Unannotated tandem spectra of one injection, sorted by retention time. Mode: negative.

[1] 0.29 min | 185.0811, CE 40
124.9875 | 1000

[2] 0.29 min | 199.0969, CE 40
81.0229 | 1000; 199.0995 | 982; 90.8751 | 881

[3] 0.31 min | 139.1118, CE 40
62.3504 | 1000; 83.8482 | 988; 61.8575 | 972; 75.0263 | 903; 125.0646 | 879; 50.3053 | 836; 79.4271 | 815; 130.8976 | 793; 69.2994 | 759

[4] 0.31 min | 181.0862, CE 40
166.0266 | 1000; 181.0880 | 886; 151.0035 | 406; 139.0767 | 213

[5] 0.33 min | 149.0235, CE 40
62.3511 | 1000; 111.4416 | 964; 86.7028 | 926; 82.4407 | 905; 63.2391 | 889

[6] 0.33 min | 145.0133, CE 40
63.8689 | 1000; 80.8673 | 867; 140.6062 | 863; 53.4835 | 801

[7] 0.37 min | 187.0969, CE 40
62.3621 | 1000; 73.4209 | 910; 95.7872 | 793; 128.3732 | 792; 187.0989 | 792; 96.7200 | 770; 165.0525 | 762; 101.0045 | 752; 52.1854 | 711; 62.0963 | 708

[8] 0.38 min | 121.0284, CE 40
121.0296 | 1000; 110.9518 | 298; 103.9625 | 225

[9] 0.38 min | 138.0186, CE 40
62.4104 | 1000; 62.4070 | 855; 102.7103 | 788; 54.0859 | 753

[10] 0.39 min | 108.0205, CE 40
108.0214 | 1000; 76.2971 | 361; 53.5976 | 338; 68.2577 | 329; 102.7138 | 312; 102.1069 | 304; 56.3185 | 282; 54.3298 | 281

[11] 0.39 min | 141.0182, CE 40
127.3832 | 1000; 63.9605 | 999; 64.2829 | 911; 89.6202 | 874; 112.4652 | 857; 62.3460 | 845; 55.2363 | 796

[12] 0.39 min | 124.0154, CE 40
107.6068 | 1000; 98.4429 | 978; 68.0655 | 914; 72.2619 | 849

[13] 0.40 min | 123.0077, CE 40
54.4008 | 1000; 82.3878 | 944; 71.5144 | 875

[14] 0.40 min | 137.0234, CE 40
83.8495 | 1000; 115.5053 | 956; 51.3651 | 870; 101.3875 | 831

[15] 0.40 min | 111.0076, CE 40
62.4087 | 1000; 50.1702 | 837; 79.6176 | 812; 74.7042 | 775

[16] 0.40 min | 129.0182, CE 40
56.4973 | 1000; 63.1915 | 972; 78.1340 | 934

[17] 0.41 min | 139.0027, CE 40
87.1256 | 1000; 128.2867 | 966; 100.4903 | 898; 55.8232 | 815

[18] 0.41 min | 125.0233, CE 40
99.3591 | 1000; 78.4956 | 996; 72.4138 | 976; 94.3121 | 922; 67.3045 | 907

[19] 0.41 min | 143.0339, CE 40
62.3546 | 1000; 124.9140 | 777

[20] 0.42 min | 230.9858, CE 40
230.9857 | 1000; 80.0814 | 98; 55.0057 | 87; 140.9701 | 84; 64.0620 | 82

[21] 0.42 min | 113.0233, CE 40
55.7832 | 1000; 74.4381 | 913; 69.7117 | 806

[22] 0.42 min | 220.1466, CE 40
220.1465 | 1000; 205.1233 | 233; 148.0534 | 48

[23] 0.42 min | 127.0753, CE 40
62.4062 | 1000; 106.3748 | 970; 61.9554 | 919; 54.3442 | 917; 110.4435 | 880; 53.8480 | 863

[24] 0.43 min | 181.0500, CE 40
166.0266 | 1000; 181.0526 | 426; 151.0038 | 313; 139.0771 | 215; 87.0191 | 175; 55.0626 | 143

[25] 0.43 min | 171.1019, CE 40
171.1036 | 1000; 99.0086 | 384; 68.9595 | 307; 59.0129 | 289; 149.1835 | 225

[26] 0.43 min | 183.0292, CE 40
183.0310 | 1000; 95.1137 | 886; 139.0769 | 864; 120.9531 | 747

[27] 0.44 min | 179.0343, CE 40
179.0357 | 1000; 87.0081 | 517; 161.0463 | 465; 164.0123 | 446; 164.0487 | 359; 84.0319 | 306; 135.0465 | 295

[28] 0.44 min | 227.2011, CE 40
217.4846 | 1000; 227.2043 | 811; 217.5102 | 515; 62.3768 | 362; 60.2732 | 228; 98.0630 | 224; 211.6776 | 221; 56.5314 | 205; 73.6200 | 199; 73.7502 | 197; 59.2040 | 190; 55.7513 | 179

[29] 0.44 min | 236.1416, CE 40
221.4785 | 1000; 236.1445 | 893; 59.6264 | 247; 71.5242 | 240

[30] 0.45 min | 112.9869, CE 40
91.7703 | 1000; 101.7768 | 954; 56.4430 | 926

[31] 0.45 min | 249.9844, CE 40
221.4883 | 1000; 62.4096 | 289; 246.7685 | 244; 144.1071 | 235; 153.2639 | 229; 186.6032 | 218; 54.6039 | 215

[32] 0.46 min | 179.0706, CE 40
179.0711 | 1000; 164.0126 | 280; 87.0079 | 265; 135.0453 | 250; 135.0090 | 216; 151.0762 | 208; 161.0466 | 182; 78.8992 | 168; 93.0340 | 160; 53.0813 | 153

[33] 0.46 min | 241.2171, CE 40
241.2201 | 1000; 75.0757 | 343; 50.9275 | 318; 158.8178 | 299

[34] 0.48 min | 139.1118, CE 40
62.3886 | 1000; 126.5312 | 576; 132.1166 | 570; 58.7151 | 501; 72.5161 | 497; 70.3938 | 490; 96.5622 | 485; 54.9046 | 468

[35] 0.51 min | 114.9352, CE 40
69.6164 | 1000; 97.2971 | 992; 62.3403 | 924; 93.9954 | 863

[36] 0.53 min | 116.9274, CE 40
116.9275 | 1000; 99.9246 | 262; 88.3993 | 46; 94.2182 | 41

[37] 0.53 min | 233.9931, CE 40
187.9893 | 1000; 134.0475 | 958; 103.9197 | 412; 213.8106 | 281; 230.0990 | 279; 189.9423 | 273; 85.9290 | 268; 97.1167 | 246; 71.0046 | 239

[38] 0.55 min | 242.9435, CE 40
174.9553 | 1000; 146.9601 | 734; 118.9651 | 162

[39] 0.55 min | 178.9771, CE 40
134.9869 | 1000; 150.9531 | 406; 90.9969 | 403; 178.9770 | 351; 122.9581 | 128; 110.9744 | 27

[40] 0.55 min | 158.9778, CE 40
130.9826 | 1000; 102.9876 | 282; 86.9926 | 112; 114.9876 | 98; 158.9774 | 78; 70.9977 | 56; 129.0184 | 28; 73.0291 | 23

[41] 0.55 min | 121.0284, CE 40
121.0284 | 1000; 75.2441 | 71; 69.4273 | 58; 58.5084 | 57; 108.8759 | 56; 61.2787 | 56; 78.5217 | 53; 51.6570 | 53; 83.1601 | 49

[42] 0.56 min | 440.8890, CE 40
174.9556 | 1000; 146.9604 | 771; 214.1213 | 771; 304.9149 | 769; 214.1679 | 327; 301.0040 | 303; 214.0826 | 207; 214.0106 | 187; 406.1596 | 171; 76.9553 | 167; 214.0473 | 162

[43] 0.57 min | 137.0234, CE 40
64.8882 | 1000; 74.0547 | 891; 68.8960 | 887

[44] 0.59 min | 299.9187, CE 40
231.9340 | 1000; 187.9427 | 991; 115.9208 | 577; 105.0534 | 428; 145.9511 | 395; 149.0137 | 385; 129.1446 | 350; 198.2252 | 348

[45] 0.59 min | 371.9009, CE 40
219.9084 | 1000; 300.9890 | 376; 129.8764 | 225; 52.1656 | 218; 62.2465 | 214

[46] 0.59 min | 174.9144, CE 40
146.9601 | 1000; 118.9651 | 306

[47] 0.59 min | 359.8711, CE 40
215.0023 | 1000; 215.0417 | 931; 300.9993 | 868; 291.8887 | 731; 144.8208 | 582; 269.2733 | 571; 91.9063 | 551; 214.9113 | 543; 64.0745 | 521; 95.1101 | 478

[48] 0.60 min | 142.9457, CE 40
62.3745 | 1000; 54.3296 | 909; 112.0632 | 888; 60.8029 | 865

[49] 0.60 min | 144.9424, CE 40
62.3732 | 1000; 58.6868 | 746; 135.2934 | 660; 64.6888 | 633; 60.0805 | 578

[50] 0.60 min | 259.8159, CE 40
215.1108 | 1000; 221.8426 | 617; 223.8424 | 341; 215.0854 | 199

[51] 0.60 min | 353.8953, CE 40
300.9907 | 1000; 215.1167 | 861; 215.0766 | 576; 78.0616 | 476; 215.0586 | 475; 183.9140 | 431; 96.0617 | 376

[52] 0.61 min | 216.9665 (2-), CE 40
220.4235 | 1000; 146.9620 | 761; 120.9546 | 303; 87.0079 | 272; 148.9486 | 244; 300.9959 | 230; 118.9659 | 230; 260.4411 | 229; 271.2230 | 225; 96.9598 | 216; 66.5955 | 181

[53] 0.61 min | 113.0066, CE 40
105.3796 | 1000; 62.3888 | 974; 60.3933 | 794

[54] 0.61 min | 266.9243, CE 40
214.5807 | 1000; 214.6072 | 497; 220.8478 | 235; 62.4127 | 235; 91.1798 | 123; 259.4254 | 123; 158.4404 | 122; 85.1953 | 114; 157.1840 | 112; 121.4953 | 101

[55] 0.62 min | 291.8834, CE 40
221.4682 | 1000; 221.4904 | 997; 216.1227 | 917; 216.1707 | 493; 55.3918 | 489; 51.8787 | 487; 50.1817 | 485; 94.1896 | 445; 268.0200 | 440; 83.3919 | 425; 63.5633 | 395

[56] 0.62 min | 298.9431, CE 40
298.9429 | 1000; 215.9119 | 545; 79.9566 | 131; 50.9502 | 58

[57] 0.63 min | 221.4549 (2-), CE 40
192.9284 | 1000; 217.8358 | 923; 206.0240 | 519; 174.9201 | 513; 103.9200 | 446; 191.0005 | 396; 300.9875 | 269; 202.9144 | 265; 158.9243 | 218; 184.8782 | 204; 202.8893 | 201; 62.3714 | 193; 176.9342 | 176; 92.9954 | 176; 113.0016 | 174; 132.9597 | 163; 88.9693 | 141; 146.4682 | 121

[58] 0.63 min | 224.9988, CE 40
89.0239 | 1000; 139.8973 | 471; 179.0565 | 447; 217.7889 | 413; 217.8465 | 397

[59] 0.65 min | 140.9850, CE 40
62.3607 | 1000; 95.0215 | 900; 102.3346 | 824; 63.3396 | 772; 75.4202 | 742; 61.0928 | 735

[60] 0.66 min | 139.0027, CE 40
62.3572 | 1000; 66.7928 | 841; 75.2524 | 777

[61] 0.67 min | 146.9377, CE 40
62.3923 | 1000; 99.0389 | 483; 121.7084 | 422; 58.6811 | 420; 50.8507 | 405

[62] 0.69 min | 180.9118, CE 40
136.9825 | 1000; 92.9926 | 453; 92.9187 | 425; 112.9844 | 402; 136.9088 | 328; 166.0265 | 121; 152.9165 | 106; 151.0028 | 75; 68.9950 | 54; 101.0240 | 44; 71.0131 | 42; 86.9857 | 41; 89.0238 | 39; 59.0130 | 38; 180.9143 | 36

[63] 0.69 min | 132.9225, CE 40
80.4487 | 1000; 63.6237 | 933

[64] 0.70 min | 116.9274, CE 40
116.9275 | 1000; 82.0980 | 97; 96.9436 | 84; 70.9596 | 84; 74.8786 | 82; 61.9496 | 81; 91.0957 | 79; 92.9650 | 77; 61.9179 | 77; 75.0098 | 77; 107.0083 | 77; 77.8904 | 77; 64.9039 | 76; 67.0507 | 74; 71.0479 | 73; 86.0347 | 71; 58.0617 | 69; 92.0977 | 68

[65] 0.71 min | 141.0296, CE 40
57.0909 | 1000; 132.5814 | 964; 51.5902 | 882; 66.1213 | 845; 56.7150 | 821; 73.7818 | 821; 75.1893 | 814; 57.0541 | 765

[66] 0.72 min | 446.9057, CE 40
214.0543 | 1000; 174.9562 | 978; 214.0644 | 892; 214.1056 | 886; 300.9829 | 862; 146.9614 | 671; 313.1666 | 544

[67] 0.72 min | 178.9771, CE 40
134.9869 | 1000; 90.9969 | 373; 178.9774 | 328; 150.9534 | 163; 122.9581 | 62; 90.9244 | 30; 108.0216 | 25; 136.0170 | 23; 164.0125 | 22

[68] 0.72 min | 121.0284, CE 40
121.0283 | 1000; 62.3541 | 51; 53.2306 | 46; 88.2868 | 45; 57.2182 | 45

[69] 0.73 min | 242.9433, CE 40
174.9554 | 1000; 146.9603 | 746; 118.9654 | 153; 130.9663 | 24

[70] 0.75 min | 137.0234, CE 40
60.7062 | 1000; 109.9803 | 870; 62.2078 | 842; 81.5707 | 821; 66.7108 | 790

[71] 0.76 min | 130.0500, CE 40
73.1293 | 1000; 65.7314 | 972

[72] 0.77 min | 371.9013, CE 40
300.9941 | 1000; 326.7328 | 283; 328.0454 | 270

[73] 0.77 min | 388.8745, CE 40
174.9574 | 1000; 233.0156 | 728; 146.9611 | 726; 80.0047 | 673; 53.0779 | 599

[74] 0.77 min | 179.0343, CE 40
134.9870 | 1000; 90.9970 | 392; 150.9532 | 160; 179.0365 | 149; 122.9578 | 50; 151.0407 | 29; 59.0130 | 28; 87.0084 | 24; 136.0166 | 23; 122.8939 | 22; 108.0216 | 21; 110.9852 | 21

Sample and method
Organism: Triticum aestivum
Mass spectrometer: Thermo Q Exactive HF-X Orbitrap
Preparation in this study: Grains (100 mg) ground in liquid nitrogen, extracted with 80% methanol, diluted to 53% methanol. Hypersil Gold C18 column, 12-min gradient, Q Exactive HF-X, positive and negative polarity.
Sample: material: grain; extract: 80% methanol; strain: Zhengmai 7698; method: negative polarity, C18; chromatography: Reversed phase; Thermo Hypersil GOLD C18 (100 x 2.1mm, 1.9um)
Data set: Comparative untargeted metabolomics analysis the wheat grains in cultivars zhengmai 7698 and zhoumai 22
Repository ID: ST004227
